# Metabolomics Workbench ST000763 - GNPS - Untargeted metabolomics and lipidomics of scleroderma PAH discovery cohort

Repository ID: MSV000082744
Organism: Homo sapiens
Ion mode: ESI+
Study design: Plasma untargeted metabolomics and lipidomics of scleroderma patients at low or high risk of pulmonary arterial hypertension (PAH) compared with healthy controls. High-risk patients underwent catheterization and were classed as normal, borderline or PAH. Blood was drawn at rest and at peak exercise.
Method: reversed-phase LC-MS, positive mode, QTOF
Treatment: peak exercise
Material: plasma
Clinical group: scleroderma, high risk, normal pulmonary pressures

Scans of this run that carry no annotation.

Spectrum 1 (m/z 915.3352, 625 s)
mz,intensity
599.5023,1
601.5155,1
603.5330,1
609.8663,4
610.8732,38
611.8799,41
612.8848,25
613.8911,10
614.8979,1
896.8732,1
897.8654,1
915.3339,100

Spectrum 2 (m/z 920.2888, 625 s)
mz,intensity
612.8839,2
613.8900,30
614.8956,86
615.8981,100
616.8986,6

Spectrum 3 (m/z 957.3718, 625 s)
mz,intensity
59.0637,5
74.0979,22
100.1122,38
674.5203,9
894.8433,14
954.8290,6
957.3677,100

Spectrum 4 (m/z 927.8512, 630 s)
mz,intensity
203.1790,3
289.2531,4
297.2589,3
313.2752,3
315.2687,8
316.2721,5
339.2899,9
340.2946,5
577.5208,36
578.5223,55
601.5156,4
602.5211,4
603.5335,30
604.5381,71
605.5482,15
606.5508,28
625.5185,15
626.5219,31
627.5358,39
628.5383,83
629.5510,13
630.5536,26
632.5695,5
653.5469,23
654.5549,60
892.7828,8
909.8870,10
910.7972,100
924.8567,3

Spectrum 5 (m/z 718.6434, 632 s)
mz,intensity
135.1214,1
147.1134,1
148.1157,1
149.1271,1
150.1339,1
161.1313,1
162.1363,1
165.1536,1
175.1467,2
184.0807,1
185.0702,1
190.1621,1
274.2752,1
329.2497,1
369.3542,14
370.3571,30
371.3576,18
397.3692,1
397.3814,1
577.4984,2
603.5276,14
603.5536,1
701.5322,1
718.6427,100

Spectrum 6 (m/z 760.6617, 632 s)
mz,intensity
88.0783,30
88.1133,31
116.1482,4
184.0735,95
185.0751,8
758.1559,4
760.6643,100

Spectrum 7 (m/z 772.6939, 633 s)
mz,intensity
55.0563,1
83.0890,3
100.1133,26
184.0741,1
343.1900,4
343.2055,1
344.1974,4
369.3639,2
370.3471,1
404.2184,1
770.2629,1
772.6929,100

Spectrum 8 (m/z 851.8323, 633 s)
mz,intensity
239.2380,2
265.2532,1
549.4891,3
550.4908,5
551.5045,41
552.5070,69
577.5189,58
578.5222,100
579.5328,1
580.5364,3
606.5508,2
834.7607,3
849.0670,1

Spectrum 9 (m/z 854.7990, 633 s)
mz,intensity
314.2767,1
426.2106,1
524.4734,1
525.4565,1
551.5048,3
552.5016,10
553.5071,11
554.5119,14
555.5123,7
576.6837,1
577.5202,6
578.5254,12
579.5272,16
580.5283,25
581.5327,23
606.5465,1
609.5709,1
696.5690,1
836.7762,1
837.7830,1
852.0723,1
854.7973,100

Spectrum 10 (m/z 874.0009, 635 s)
mz,intensity
184.0720,5
263.2364,7
265.2761,4
369.3537,22
573.4880,14
574.4879,36
574.5836,5
574.6030,20
575.5046,52
576.5078,100
576.6019,8
576.6293,8
577.5193,15
578.5099,11
578.5412,10
587.5408,3
591.5332,3
594.6122,17
599.5032,37
600.5054,88
600.6038,8
601.5129,19
602.5125,23
602.5386,6
603.5517,14
616.6112,3
617.6325,3
786.6052,27
855.7412,4
855.8958,9
856.7433,63
856.7758,14
856.8391,17
856.8776,17
870.9874,14

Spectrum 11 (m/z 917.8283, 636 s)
mz,intensity
59.0639,3
264.2673,1
265.2704,1
576.4916,1
601.5146,1
602.5164,2
602.5424,1
603.5281,1
604.5343,1
612.8712,1
612.8917,1
613.8860,7
614.8856,1
616.6205,1
617.5360,2
617.5744,1
617.6295,1
618.5570,3
619.5690,3
620.5644,2
629.5541,1
632.6255,1
633.6435,2
634.6423,1
635.6508,2
799.6393,1
830.7073,1
899.7747,1
899.8865,14
900.8041,2
917.8220,100

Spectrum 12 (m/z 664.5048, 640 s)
mz,intensity
121.1024,1
149.1339,3
161.1331,3
163.1549,1
215.1797,2
219.2083,2
229.1958,3
233.2326,2
257.2274,3
259.2357,2
287.2743,11
367.3338,3
369.3537,100
370.3656,2
440.2009,1
552.3292,14
577.4233,12
608.3701,5
608.3962,4
629.5164,6
629.5433,13
647.4141,9
647.5784,5

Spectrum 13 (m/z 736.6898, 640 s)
mz,intensity
88.0769,41
88.1136,100
116.1429,3
184.0783,2
369.3485,3
431.2803,4
663.6595,2
671.5749,6
701.5740,21
719.7534,3

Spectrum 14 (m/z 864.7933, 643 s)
mz,intensity
369.3528,1
523.4722,1
551.5031,8
563.5016,7
564.5140,1
564.5447,1
565.5177,22
566.5488,1
577.5178,16
579.5319,4
589.5471,1
590.5142,1
590.5551,1
591.5345,29
593.5458,1
605.5499,3
607.5612,3
619.5681,1
847.7673,1
847.8371,1
864.7983,100

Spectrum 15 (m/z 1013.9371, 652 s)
mz,intensity
100.1142,8
181.0824,15
184.0731,20
370.3544,14
579.5387,36
855.7490,99
871.7637,100
953.7250,23
953.7785,43
996.7675,24
996.8522,24
996.9191,24
996.9547,24

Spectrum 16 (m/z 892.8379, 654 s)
mz,intensity
323.0976,1
549.4849,1
551.5025,1
563.5079,1
575.3743,2
577.5178,3
579.5364,3
591.5317,18
593.5468,16
605.5480,15
607.5773,1
619.5627,9
621.5812,1
815.6328,1
827.6569,5
857.7029,5
875.7190,1
875.8107,1
892.8263,100

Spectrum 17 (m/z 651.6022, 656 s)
mz,intensity
81.0713,3
95.0882,1
125.1331,1
149.1299,1
161.1349,1
163.1454,1
175.1484,1
189.1604,1
193.2017,1
203.1805,1
205.1930,1
215.1773,1
217.1923,1
229.1942,2
233.2212,1
243.2098,3
257.2235,2
259.2463,2
273.2615,1
285.2596,1
287.2765,2
299.2730,1
301.2883,2
313.2842,1
349.3019,2
355.3336,1
363.3290,20
369.3518,38
375.3256,5
389.3389,2
429.3774,1
443.3761,1
564.3927,1
564.4193,1
633.6325,2
651.6056,100

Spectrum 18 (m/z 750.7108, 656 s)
mz,intensity
83.0872,3
88.1136,26
100.1129,43
321.2199,3
322.2101,4
369.3524,9
370.3563,12
381.2290,5
715.5876,2
748.1613,3
750.7099,100

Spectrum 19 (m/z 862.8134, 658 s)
mz,intensity
561.5205,6
563.5375,34
565.5541,45
575.5014,11
577.5186,8
589.5549,69
591.5716,7
603.5346,4
605.5463,2
617.5887,2
645.6169,1
743.6200,1
785.6597,1
813.8275,1
827.7057,1
827.8308,1
827.8675,1
845.7533,3
845.7919,9
845.8494,1
845.8766,1
862.8172,100

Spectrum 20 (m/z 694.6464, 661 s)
mz,intensity
369.3517,29
397.3851,2
407.2541,2
579.5341,100
677.5115,1
694.6478,11

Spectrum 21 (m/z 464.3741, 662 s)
mz,intensity
74.0981,84
88.1134,11
102.1264,6
147.0659,2
207.0338,2
343.0105,6
343.0432,1
363.2008,3
377.2335,2
381.2116,7
381.2408,2
447.1089,5
447.1180,2
464.3701,100

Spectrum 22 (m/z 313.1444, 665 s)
mz,intensity
65.0424,3
88.1116,8
91.0558,91
102.1292,5
105.0272,2
105.0725,2
121.0298,1
123.0787,1
133.1044,2
142.0839,1
144.0972,4
149.0235,100
150.9713,2
187.0329,15
201.1717,2
205.0855,28
226.9954,1
230.1267,2
239.0725,4
254.9738,2
269.0340,15
313.1474,51

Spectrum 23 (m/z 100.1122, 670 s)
mz,intensity
53.0432,5
55.0582,100
58.0681,2
70.0682,1
83.0881,83
100.1146,81

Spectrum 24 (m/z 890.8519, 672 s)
mz,intensity
88.1127,1
161.1289,1
184.0777,1
281.3202,1
369.3506,2
547.4669,2
561.5212,2
563.5164,1
565.5482,2
575.5023,6
577.5234,2
589.5480,9
589.5695,3
591.5684,37
591.6150,1
593.5842,36
602.5284,1
603.5181,2
603.5325,1
603.5546,1
605.5475,2
617.5820,43
619.6003,9
645.6175,12
647.6359,1
673.6494,2
789.6303,1
808.5816,1
855.7390,1
855.8781,2
855.9118,1
873.8015,1
873.8336,6
873.8956,1
887.9794,1
890.8442,100

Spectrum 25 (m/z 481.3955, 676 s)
mz,intensity
84.0835,2
88.1135,65
89.1161,21
90.1242,2
102.1284,3
132.1420,5
143.1517,1
152.0771,2
157.0949,1
225.0974,2
297.1629,3
311.1818,4
373.9602,2
394.2033,7
394.2437,7
394.2874,2
398.2869,1
413.2621,7
413.2843,8
421.2165,2
446.3846,9
481.3977,100

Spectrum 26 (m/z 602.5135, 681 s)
mz,intensity
88.0761,2
88.1134,43
217.1187,1
384.3174,1
385.3328,1
416.2387,1
416.2590,1
417.2455,1
417.2674,1
515.2951,1
515.3326,2
525.2152,2
537.2358,2
542.8699,1
584.6229,1
585.2817,1
585.3406,2
585.4354,1
600.5923,1
600.6201,1
602.5159,100

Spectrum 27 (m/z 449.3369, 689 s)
mz,intensity
59.0629,44
84.0800,1
88.1146,2
100.1135,1
102.1290,3
127.0828,1
149.0246,1
283.1476,1
323.2151,1
337.1636,1
345.2378,1
348.1746,1
348.2115,1
350.3419,5
354.9398,1
362.2034,1
366.1729,1
366.2046,1
366.2428,1
367.1335,1
388.9473,1
389.1937,1
390.1807,1
414.2871,1
414.3422,2
431.1750,1
449.3412,100

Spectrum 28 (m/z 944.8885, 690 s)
mz,intensity
88.1139,1
367.3311,1
369.3495,2
559.4679,1
573.4889,2
575.5062,1
601.5209,12
603.5296,1
615.5662,1
621.6195,2
643.6002,1
645.6160,48
647.5660,2
647.6334,54
649.6396,1
671.5680,1
671.6309,8
673.6461,8
752.8069,1
857.7361,1
857.7702,1
909.8645,1
909.9196,1
926.7744,1
927.8755,15
928.0156,1
941.8909,1
944.8934,100

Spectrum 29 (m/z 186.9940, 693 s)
mz,intensity
54.9425,3
59.0674,1
60.0841,2
75.0559,2
85.9463,9
86.0430,1
102.1023,2
104.9929,100
109.9477,2
110.9526,2
113.9401,2
113.9527,6
113.9739,2
127.0855,10
127.1203,1
127.9557,46
128.1088,6
144.0714,3
145.0988,22
145.9642,7
153.9894,1
169.9653,68
170.0812,2
186.9945,84

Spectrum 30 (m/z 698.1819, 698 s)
mz,intensity
498.1527,2
521.1370,12
550.1757,1
579.1487,1
594.1658,17
638.1566,100
656.1663,5
698.1750,58
